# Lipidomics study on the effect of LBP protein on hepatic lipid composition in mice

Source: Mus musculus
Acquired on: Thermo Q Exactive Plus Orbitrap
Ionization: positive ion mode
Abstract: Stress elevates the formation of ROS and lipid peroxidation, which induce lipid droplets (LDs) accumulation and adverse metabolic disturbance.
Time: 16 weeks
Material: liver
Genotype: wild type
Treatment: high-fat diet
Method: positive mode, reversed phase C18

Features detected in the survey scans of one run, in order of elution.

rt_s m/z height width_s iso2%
694 800.5598 2.6e5 6 -
694 1230.7980 1.4e5 9 -
694 350.2557 1.3e5 16 -
694 236.1686 1.2e5 14 -
694 280.2648 1.1e5 61 -
694 299.2230 1.1e5 65 -
694 432.2825 1.1e5 28 -
694 432.3341 1.0e5 19 -
694 539.1666 9.8e4 62 -
695 1234.0242 2.0e6 5 29
695 836.6181 1.8e6 8 -
695 720.5582 5.7e5 7 -
695 904.6045 2.9e5 8 -
695 353.2699 1.8e5 335 -
695 742.5399 1.6e5 7 -
695 203.6560 1.5e5 8 -
695 290.2702 1.1e5 20 -
695 209.0820 1.0e5 47 -
697 601.5225 2.8e6 7 12
697 339.2908 2.3e6 7 -
697 619.5331 2.3e6 7 -
697 709.5018 1.4e6 7 -
697 566.5530 1.3e6 5 -
697 588.5353 1.2e6 5 -
697 548.5429 6.6e5 5 -
697 720.6533 5.0e5 7 -
697 703.4867 4.4e5 7 -
697 771.4729 3.5e5 7 -
697 699.4734 3.2e5 5 52
697 706.6376 3.0e5 7 -
697 726.4927 1.5e5 5 -
697 777.4897 1.5e5 7 -
697 908.8653 1.4e5 12 -
697 628.5546 1.3e5 25 -
697 512.4182 1.3e5 60 -
697 362.2917 1.2e5 66 -
697 540.4495 1.1e5 16 -
697 288.2546 1.0e5 61 -
697 230.2489 9.9e4 8 -
697 337.2869 9.9e4 5 -
